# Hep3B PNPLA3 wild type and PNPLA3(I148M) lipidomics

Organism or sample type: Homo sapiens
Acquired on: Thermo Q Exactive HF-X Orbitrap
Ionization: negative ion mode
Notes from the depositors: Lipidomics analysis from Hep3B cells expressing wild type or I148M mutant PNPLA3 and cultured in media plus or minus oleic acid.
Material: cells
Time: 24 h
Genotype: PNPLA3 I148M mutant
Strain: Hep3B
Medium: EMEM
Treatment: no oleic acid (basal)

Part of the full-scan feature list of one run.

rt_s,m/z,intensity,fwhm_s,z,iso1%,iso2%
658,1508.090,2.2e6,14,1,99,44
658,856.512,6.2e5,8,1,48,-
658,886.553,6.1e5,10,-,-,-
659,906.503,3.9e5,17,1,44,-
660,909.550,7.5e6,6,1,57,21
660,777.617,3.6e5,5,-,-,-
660,776.653,3.4e5,16,-,-,-
661,720.499,9.7e5,7,1,50,21
662,214.477,3.8e5,10,-,-,-
663,1534.105,8.3e5,12,1,91,42
663,826.653,6.4e5,12,1,49,-
663,826.635,5.1e5,7,-,-,-
664,1558.106,2.3e6,10,1,97,54
664,894.548,1.5e6,11,1,64,19
664,826.561,9.5e7,11,1,51,15
664,1608.121,1.2e6,7,1,94,60
664,746.516,5.8e5,9,1,65,-
664,840.574,4.6e5,12,-,-,-
665,1584.122,1.0e6,11,1,82,52
668,688.493,1.0e7,9,1,45,11
668,1634.137,4.0e5,10,1,92,56
670,861.550,6.0e6,10,1,49,14
670,873.550,4.8e5,10,-,-,-
670,852.576,2.3e7,13,1,52,16
671,787.551,6.0e5,12,-,-,-
671,920.565,5.5e5,11,1,43,-
673,834.529,2.1e7,8,1,53,16
674,1470.053,1.2e6,8,1,80,42
674,1520.070,5.1e5,9,1,90,-
675,714.508,1.4e7,9,1,45,-
675,749.582,4.1e6,10,1,42,12
675,806.496,1.7e6,6,1,44,14
675,568.495,1.5e6,6,1,39,-
675,840.552,8.3e5,6,1,51,-
675,1546.084,4.5e5,8,1,97,-
675,738.887,3.4e5,8,-,-,-
676,738.509,1.1e8,8,1,45,12
676,1478.023,1.1e6,5,1,91,54
676,636.482,5.1e5,7,1,49,-
677,1504.037,9.1e5,4,1,81,63
678,1496.070,1.3e6,8,1,96,51
678,760.514,1.3e7,14,1,44,13
679,721.503,2.6e6,6,1,55,9
679,1625.065,6.6e5,5,1,61,-
679,1561.124,5.5e5,16,-,-,-
679,762.600,3.4e5,7,-,-,-
680,214.478,5.7e5,16,-,-,-
680,1617.094,5.4e5,10,1,105,54
681,885.550,2.0e8,6,1,54,17
681,802.561,6.5e7,17,1,51,14
681,231.931,2.2e6,8,-,-,-
681,1651.080,2.0e6,6,1,107,59
681,953.537,1.9e6,7,1,54,-
681,1643.112,1.5e6,7,1,109,65
681,1522.084,1.4e6,10,1,92,51
681,893.279,5.4e5,8,-,-,-
681,877.922,5.4e5,5,-,-,-
681,1669.125,4.1e5,8,1,80,-
681,221.387,3.6e5,7,-,-,-
681,764.131,3.3e5,10,3,137,-
682,764.524,1.0e8,10,1,47,13
682,1772.107,1.6e6,4,1,118,55
682,798.530,3.7e5,8,1,44,-
682,764.905,3.7e5,10,-,-,-
682,887.042,3.6e5,5,-,-,-
683,1530.054,8.0e5,8,1,113,54
684,747.519,1.2e7,11,1,44,12
684,832.511,1.1e6,12,1,58,-
684,802.648,3.9e5,16,-,-,-
684,1562.126,3.6e5,14,-,-,-
685,848.545,5.3e5,13,1,70,-
685,1548.096,3.4e5,18,1,97,43
686,786.530,3.6e6,13,1,47,-
686,911.566,3.3e6,7,1,52,19
686,870.548,1.2e6,19,1,52,-
688,790.538,5.8e6,8,1,47,14
689,814.560,5.8e5,15,-,-,-
690,714.508,2.5e7,8,1,44,11
690,782.496,6.6e5,10,1,46,-
691,761.580,1.7e6,12,1,45,12
692,861.550,1.3e6,8,1,51,-
694,773.534,1.5e6,19,1,63,-
695,810.530,2.6e7,9,1,48,14
697,740.524,3.3e7,9,1,46,13
697,808.512,9.5e5,9,1,51,-
697,864.577,5.4e5,14,-,-,-
697,794.633,3.4e5,16,1,29,-
698,746.514,3.5e6,7,-,-,-
699,836.545,7.6e6,9,1,52,15
699,726.509,4.6e5,7,1,49,17
700,840.577,8.3e5,13,1,50,-
701,772.529,1.4e6,10,-,-,-
702,764.548,5.8e6,10,1,44,11
702,797.536,7.6e5,7,1,57,-
704,873.550,8.5e5,8,1,49,-
706,797.605,4.1e7,11,1,46,13
706,796.599,2.5e6,12,-,-,-
706,752.524,1.7e6,11,1,47,12
706,865.591,1.1e6,12,-,-,-
706,824.545,7.9e5,16,1,54,-
706,737.583,7.9e5,11,1,50,15
706,749.535,7.0e5,9,-,-,-
706,786.530,6.2e6,11,1,47,12
706,878.592,1.7e6,15,1,55,20
706,1581.181,3.6e5,10,1,72,50
708,828.577,3.0e7,16,1,52,14
708,896.564,8.6e5,15,-,-,-
710,1096.700,7.4e5,9,1,71,30
711,790.562,2.8e7,15,1,45,14
711,852.576,7.9e6,14,1,48,-
711,858.549,8.1e5,14,1,49,19
711,897.567,4.7e5,13,-,-,-
712,709.552,3.7e6,8,1,40,10
713,854.591,8.8e6,19,1,51,16
713,1099.271,3.6e5,7,1,89,99
714,775.550,2.7e6,11,-,-,-
716,740.524,9.4e6,9,1,47,13
716,801.566,7.7e5,11,-,-,-
716,849.550,3.6e5,9,-,-,-
717,816.577,6.9e6,22,1,50,15
717,702.508,3.9e6,10,1,41,11
718,764.524,3.9e7,9,1,48,-
718,887.566,1.1e7,6,1,56,17
718,832.511,1.0e6,9,1,56,-
718,955.553,3.7e5,7,1,42,-
719,911.566,1.6e6,7,1,63,24
721,766.538,1.4e7,10,1,45,12
722,866.593,7.3e5,33,-,-,-
723,728.524,7.1e6,9,1,46,13
724,722.514,4.9e6,7,1,46,11
724,840.576,2.6e6,15,1,50,-
725,757.647,3.8e5,9,1,45,-
725,867.596,3.9e5,20,-,-,-
726,582.511,2.5e7,7,1,41,8
726,778.539,3.1e6,10,1,48,12
726,572.482,1.3e6,7,1,34,30
726,599.501,1.0e6,8,1,37,9
727,752.524,1.9e7,7,1,48,13
727,650.498,1.3e7,8,1,39,8
727,748.529,3.9e6,10,1,48,16
727,536.505,2.1e6,7,1,38,9
727,820.512,6.4e5,8,1,56,20
729,862.559,5.0e5,10,1,51,-
732,774.530,3.2e6,13,1,50,-
732,813.597,1.8e6,29,1,50,13
732,899.566,1.4e6,6,1,53,20
732,793.629,7.6e5,30,1,50,-
732,761.535,5.0e5,13,1,43,14
732,812.545,1.4e7,10,1,52,15
732,836.544,1.7e6,11,1,51,24
739,248.960,2.8e6,18,1,5,-
740,842.593,1.4e6,18,-,-,-
741,755.543,3.9e5,11,1,36,17
742,728.524,2.5e6,8,1,47,-
742,687.497,5.1e5,12,1,47,12
743,838.597,3.9e5,12,1,52,-
744,768.547,6.0e5,17,-,-,-
745,766.540,4.7e6,16,-,-,-
745,843.595,9.3e5,17,1,39,-
746,775.598,1.3e7,9,1,45,12
746,913.581,3.6e6,5,1,51,16
746,608.526,1.5e6,7,1,46,9
746,676.514,1.1e6,6,1,46,9
746,904.607,9.3e5,8,1,66,-
746,715.575,6.5e5,10,1,36,-
746,878.592,7.1e6,7,1,55,-
746,740.524,3.6e6,8,1,50,-
748,880.607,6.0e6,9,1,56,16
748,846.548,1.9e6,8,1,50,18
748,778.628,4.8e5,5,-,-,-
749,887.566,8.2e6,6,1,48,16
749,793.557,1.6e6,17,-,-,-
749,1512.119,7.6e5,6,1,88,56
750,778.561,8.0e7,8,1,47,13
750,718.540,2.5e6,7,1,40,10
752,1538.136,2.7e6,8,1,94,47
752,767.543,2.3e6,16,-,-,-
752,816.555,1.6e6,6,1,52,-
752,906.623,1.0e6,10,1,60,-
752,214.475,4.9e5,21,-,-,-
753,875.568,5.2e5,7,1,50,-
753,805.014,6.1e5,13,2,80,-
753,201.143,4.3e5,15,-,-,-
753,935.539,3.6e5,14,-,-,-
754,790.540,4.0e7,8,1,52,16
754,807.586,6.9e6,15,1,17,-
754,745.558,2.5e6,16,-,-,-
754,1550.117,1.6e6,7,1,100,49
754,858.527,6.0e5,9,-,-,-
755,1564.152,7.5e6,10,1,100,52
755,804.993,8.6e5,9,2,85,-
755,811.268,7.2e5,10,-,-,-
755,804.137,6.0e5,9,3,114,-
755,798.958,3.7e5,10,-,-,-
756,804.577,2.4e8,16,1,49,13
756,804.159,8.5e5,14,3,195,-
756,797.968,7.1e5,10,-,-,-
756,794.549,6.1e5,12,-,-,-
757,746.559,6.3e5,16,-,-,-
757,805.997,4.5e5,9,-,-,-
757,201.149,4.0e5,14,-,-,-
757,1633.142,3.8e5,16,1,77,-
758,872.563,4.5e6,17,1,48,16
758,805.649,5.5e5,16,-,-,-
758,939.597,4.8e5,5,1,42,-
759,690.508,9.7e5,8,1,37,-
759,770.572,9.4e5,20,1,51,-
759,937.613,4.9e5,6,1,52,-
759,804.971,3.9e5,10,1,74,-
760,1590.168,2.4e6,12,1,97,51
760,833.601,1.8e6,18,1,17,-
760,934.536,6.7e5,16,-,-,-
760,1632.140,4.9e5,14,-,-,-
760,804.183,4.4e5,9,-,-,-
760,821.568,4.1e5,16,-,-,-
761,838.560,2.3e6,10,1,55,17
762,830.592,5.4e7,20,1,51,15
762,1616.182,3.6e5,19,1,107,63
763,818.571,2.0e6,10,1,54,16
763,899.582,6.6e5,20,1,33,-
763,813.548,6.1e5,12,-,-,-
763,584.526,4.8e5,8,1,32,-
764,863.566,2.6e6,8,1,52,-
765,801.614,1.0e6,12,-,-,-
766,1476.099,1.2e6,10,1,94,38
766,716.524,5.3e7,9,1,43,11
766,898.580,1.4e6,18,-,-,-
766,784.512,1.2e6,8,1,44,-
766,748.529,9.9e5,9,-,-,-
767,1502.116,1.5e6,11,1,94,53
767,802.616,4.7e5,14,1,42,-
767,1460.070,4.1e5,8,1,105,53
768,754.540,8.5e5,9,1,38,-
770,901.581,1.1e6,5,1,57,20
770,1529.133,6.2e5,11,1,49,-
771,742.540,8.2e7,10,1,46,13
771,810.527,2.2e6,9,1,47,-
771,872.499,4.0e5,8,1,42,-
772,1486.083,6.1e5,8,1,100,43
772,922.579,5.6e5,11,-,-,-
772,248.960,5.3e5,11,-,-,-
773,862.561,3.9e5,8,-,-,-
774,854.592,2.0e7,11,1,53,-
774,865.579,7.2e5,9,1,33,-
774,1174.292,3.4e5,7,1,83,48
774,736.529,3.6e5,6,-,-,-
775,1510.083,7.9e5,6,1,100,49
775,1553.134,7.1e5,11,-,-,-
776,1027.866,4.5e6,9,1,67,27
776,889.583,8.6e5,11,1,63,-
776,1095.852,8.5e5,7,1,90,26
776,581.527,6.1e5,19,-,-,-
777,896.497,1.0e6,10,-,-,-
777,814.560,8.7e5,39,1,54,-
777,1576.131,8.1e5,9,1,86,57
777,726.646,5.0e5,21,-,-,-
778,1556.083,1.3e6,8,-,-,-
778,1526.116,1.2e6,10,1,97,65
778,880.528,5.1e5,9,-,-,-
778,1554.138,4.5e5,10,-,-,-
778,773.777,4.3e5,8,-,-,-
779,766.540,2.8e8,9,1,48,13
779,1534.085,7.4e6,7,1,89,54
779,772.761,9.1e5,7,-,-,-
779,760.393,9.0e5,7,-,-,-
779,1552.132,6.9e5,15,-,-,-
779,761.384,4.4e5,7,-,-,-
780,749.534,1.2e6,8,1,56,-
780,1007.898,1.1e6,8,1,70,29
780,596.526,7.1e5,8,1,39,-
780,214.474,4.8e5,10,-,-,-
780,850.501,4.1e5,8,-,-,-
781,788.545,2.4e7,13,1,46,13
781,834.527,5.7e6,10,1,45,-
781,1557.085,1.2e6,9,1,54,-
781,897.502,4.5e5,11,1,36,-
781,311.169,3.5e5,10,-,-,-
781,913.582,4.7e5,7,1,55,-
782,746.614,9.8e5,33,-,-,-
782,1560.100,4.8e5,10,1,78,57
783,584.526,8.2e5,6,1,44,-
784,792.553,1.4e7,8,1,53,15
784,775.550,2.9e6,11,1,53,18
784,826.561,5.3e5,11,1,46,-
784,902.515,3.8e5,13,1,82,-
785,860.542,3.9e5,7,1,64,-
787,856.604,3.9e6,31,-,-,-
791,898.580,9.2e5,23,1,56,17
792,863.566,4.3e5,6,-,-,-
793,810.527,2.0e6,10,1,52,-
793,872.498,3.4e5,11,1,42,-
794,742.540,3.8e7,9,1,47,13
794,730.540,8.4e5,11,-,-,-
796,878.514,3.4e5,11,1,57,-
797,797.604,8.7e5,76,-,-,-
799,889.582,2.9e6,6,1,55,17
802,774.545,2.9e6,8,1,53,-
802,754.540,1.4e6,9,1,49,-
805,789.612,4.1e5,17,1,54,19
805,1353.825,3.5e5,7,1,74,40
807,780.556,7.8e5,9,1,49,15
810,792.578,1.9e6,10,1,46,-
810,1124.731,9.2e5,8,1,72,27
813,915.598,4.9e5,6,1,52,14
815,756.555,2.3e6,9,1,46,16
815,846.614,4.3e5,19,-,-,-
816,844.608,2.5e6,20,-,-,-
816,792.557,2.5e6,7,1,51,-
816,762.566,3.3e5,20,1,60,-
817,700.529,8.8e5,10,1,44,11
817,788.583,4.0e5,20,1,37,-
818,768.556,1.6e7,8,1,48,13
818,730.540,6.6e6,10,1,45,12
818,836.543,9.0e5,8,1,52,-
818,1176.763,4.6e5,7,1,70,25
818,798.528,3.7e5,10,1,45,11
819,818.593,7.7e6,22,1,51,-
819,845.611,1.3e6,21,-,-,-
819,858.614,7.7e5,19,-,-,-
819,886.581,4.8e5,23,-,-,-
820,794.571,1.3e6,14,1,49,16
821,856.608,4.8e6,21,1,53,-
821,882.623,1.5e6,22,-,-,-
821,726.545,7.2e5,12,1,45,14
824,883.627,7.7e5,22,-,-,-
825,820.597,1.3e6,20,1,37,11
827,750.545,5.9e6,8,1,49,13
829,802.561,5.9e5,61,1,51,-
830,780.556,3.0e6,7,1,49,16
830,1150.747,8.2e5,6,1,63,26
831,678.529,2.5e6,7,1,40,10
831,840.576,5.0e5,12,1,50,-
832,610.542,3.2e6,6,1,41,10
833,866.591,4.2e5,12,1,56,-
840,790.597,6.9e5,25,1,47,-
842,226.978,4.8e5,27,1,5,-
844,794.571,9.4e6,7,1,51,14
844,248.960,4.8e6,63,-,-,-
844,862.559,5.9e5,7,1,56,21
848,768.556,1.2e7,7,1,48,-
848,798.606,4.6e5,89,-,-,-
849,836.543,8.4e5,7,1,52,-
849,1397.852,4.3e5,7,1,84,40
852,636.558,8.1e5,7,1,42,12
852,704.545,7.0e5,6,1,50,12
853,829.645,1.5e6,14,1,51,-
857,818.573,6.9e5,5,1,55,-
857,888.574,3.3e5,8,1,53,18
858,820.587,5.6e6,8,1,52,16
858,803.629,4.4e6,15,1,49,13
859,800.627,5.1e5,7,1,55,14
860,718.540,1.5e6,7,1,48,11
860,908.639,6.5e5,22,1,56,-
860,838.558,4.2e5,10,1,54,-
861,806.592,1.1e7,16,1,48,15
861,770.571,8.5e6,9,1,48,15
861,874.579,6.1e5,15,1,52,18
861,926.610,4.1e5,19,1,59,23
862,858.623,7.5e6,18,1,52,16
864,855.660,4.4e6,15,1,55,17
866,744.555,5.9e7,8,1,47,13
866,812.543,3.0e6,8,1,41,16
866,1532.162,6.4e5,8,1,86,43
866,874.513,5.1e5,7,1,48,14
866,1490.116,4.8e5,6,1,90,53
866,880.530,4.5e5,11,1,68,22
867,834.614,4.4e6,22,-,-,-
867,725.642,5.5e5,30,-,-,-
867,773.587,3.5e5,19,1,24,-
868,609.558,9.6e5,19,1,42,12
868,776.560,4.8e5,9,1,55,-
869,1381.856,1.5e6,8,1,79,38
869,782.571,8.3e5,9,1,52,16
869,842.592,6.9e5,27,1,52,-
870,832.608,2.8e7,23,1,50,-
870,793.630,6.8e5,45,1,48,-
871,1194.773,1.4e6,6,1,72,28
871,835.617,9.1e5,23,1,16,-
872,900.595,1.6e6,25,1,57,20
872,968.582,3.7e5,25,-,-,-
872,890.594,3.4e5,10,1,49,-
876,677.545,6.8e5,20,-,-,-
878,816.577,1.7e6,18,1,50,21
880,794.571,6.2e6,7,1,51,18
880,862.559,3.7e5,7,1,61,28
881,829.645,2.8e6,16,1,51,16
881,813.598,1.4e6,44,1,57,-
882,1355.842,1.6e6,7,1,77,34
885,882.624,4.6e5,19,-,-,-
894,1178.779,4.4e6,7,1,70,27
894,1246.765,5.3e5,7,1,70,27
901,1381.857,5.1e5,7,1,78,38
902,843.660,1.3e6,17,1,51,15
903,802.577,9.1e5,8,1,52,-
906,248.960,1.0e7,19,1,5,1
906,293.176,4.5e5,10,1,18,-
906,467.447,3.4e5,21,1,34,-
907,1152.763,4.8e6,7,1,67,27
907,1220.750,6.5e5,7,1,69,28
907,384.935,4.4e5,39,1,8,-
